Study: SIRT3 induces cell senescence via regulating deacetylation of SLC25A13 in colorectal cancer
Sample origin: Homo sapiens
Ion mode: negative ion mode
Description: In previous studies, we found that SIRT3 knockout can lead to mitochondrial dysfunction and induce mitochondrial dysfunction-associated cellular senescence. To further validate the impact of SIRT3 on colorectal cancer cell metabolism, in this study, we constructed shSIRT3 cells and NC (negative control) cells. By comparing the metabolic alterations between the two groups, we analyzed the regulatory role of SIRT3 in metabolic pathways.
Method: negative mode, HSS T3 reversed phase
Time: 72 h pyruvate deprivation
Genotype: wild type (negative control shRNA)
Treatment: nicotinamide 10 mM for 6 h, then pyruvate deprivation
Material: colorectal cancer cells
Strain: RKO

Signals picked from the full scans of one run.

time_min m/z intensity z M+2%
13.83 234.818 1.7e6 - -
13.83 295.735 1.6e6 - -
13.83 113.924 1.6e6 - -
13.83 297.732 1.6e6 - -
13.83 145.922 1.5e6 - -
13.83 257.855 1.5e6 - -
13.83 136.890 1.4e6 - -
13.83 256.845 1.4e6 - -
13.83 314.783 1.3e6 - -
13.83 387.699 1.1e6 - -
13.83 100.924 9.0e5 - -
13.83 91.002 8.5e5 - -
13.83 299.729 7.8e5 - -
13.83 341.717 6.8e5 - -
13.83 333.780 6.7e5 1 -
13.83 201.857 6.6e5 - -
13.83 361.775 6.2e5 - -
13.83 236.816 6.0e5 - -
13.83 306.748 5.9e5 1 34
13.83 189.849 5.9e5 - -
13.83 244.847 5.4e5 - -
13.83 142.927 5.3e5 - -
13.83 184.914 5.3e5 - -
13.83 288.858 5.2e5 - -
13.83 606.072 5.1e5 - -
13.83 357.780 5.0e5 - -
13.83 246.863 4.8e5 - -
13.83 101.932 4.6e5 - -
13.83 97.929 4.5e5 - -
13.83 338.759 3.9e5 - -
13.83 423.676 3.9e5 - -
13.83 215.858 3.7e5 - -
13.83 283.780 3.5e5 - -
13.83 433.704 3.4e5 - -
13.83 171.969 3.4e5 - -
13.83 335.911 3.2e5 - -
13.83 378.777 3.2e5 - -
13.83 296.819 3.1e5 - -
13.83 358.840 3.1e5 - -
13.83 406.674 3.0e5 - -
13.83 272.787 2.9e5 - -
13.83 285.780 2.8e5 - -
13.83 257.845 2.8e5 - -
13.83 198.863 2.8e5 - -
13.83 197.855 2.7e5 - -
13.83 258.855 2.7e5 - -
13.83 255.861 2.7e5 - -
13.83 315.782 2.6e5 - -
13.83 388.798 2.5e5 - -
13.83 241.757 2.5e5 - -
13.83 434.712 2.3e5 - -
13.83 174.862 2.2e5 - -
13.83 220.848 2.2e5 - -
13.83 264.858 2.2e5 - -
13.83 384.764 2.2e5 - -
13.83 183.933 2.1e5 - -
13.83 320.773 1.9e5 - -
13.83 96.836 1.7e5 - -
13.83 377.790 1.7e5 - -
13.83 374.782 1.6e5 - -
13.83 125.927 1.5e5 - -
13.84 259.855 7.0e5 - -
13.84 212.909 5.9e5 - -
13.84 273.826 4.9e5 - -
13.84 333.768 4.8e5 - -
13.84 318.815 3.9e5 - -
13.84 191.845 2.5e5 - -
13.84 731.860 2.5e5 1 -
13.84 133.922 2.4e5 - -
13.84 98.937 2.2e5 - -
13.84 220.813 2.1e5 - -
13.84 228.852 2.0e5 - -
13.84 436.712 1.8e5 - -
13.84 322.754 1.7e5 - -
13.84 433.692 1.5e5 - -
13.86 276.866 6.8e5 - -
13.86 233.855 6.3e5 - -
13.86 278.840 6.1e5 - -
13.86 205.860 4.2e5 - -
13.86 275.823 4.0e5 - -
13.86 407.779 3.1e5 - -
13.86 218.816 1.8e5 - -
13.88 286.895 2.2e5 - -
13.89 134.034 2.6e5 - -
13.89 148.050 2.6e5 - -
13.89 150.029 1.8e5 - -
13.91 119.033 4.6e5 - -
13.91 323.027 4.0e5 - -
13.91 315.968 3.7e5 - -
13.91 321.871 1.6e5 - -
13.91 667.912 1.6e5 - -
13.92 629.940 2.8e5 1 -
13.92 320.885 2.8e5 - -
13.92 601.007 2.3e5 - -
13.94 103.918 1.8e6 - -
13.94 338.467 2.8e5 - -
13.96 134.045 1.8e6 - -
13.96 110.034 2.2e5 - -
13.96 135.969 1.6e5 - -
13.98 224.907 6.5e5 - -
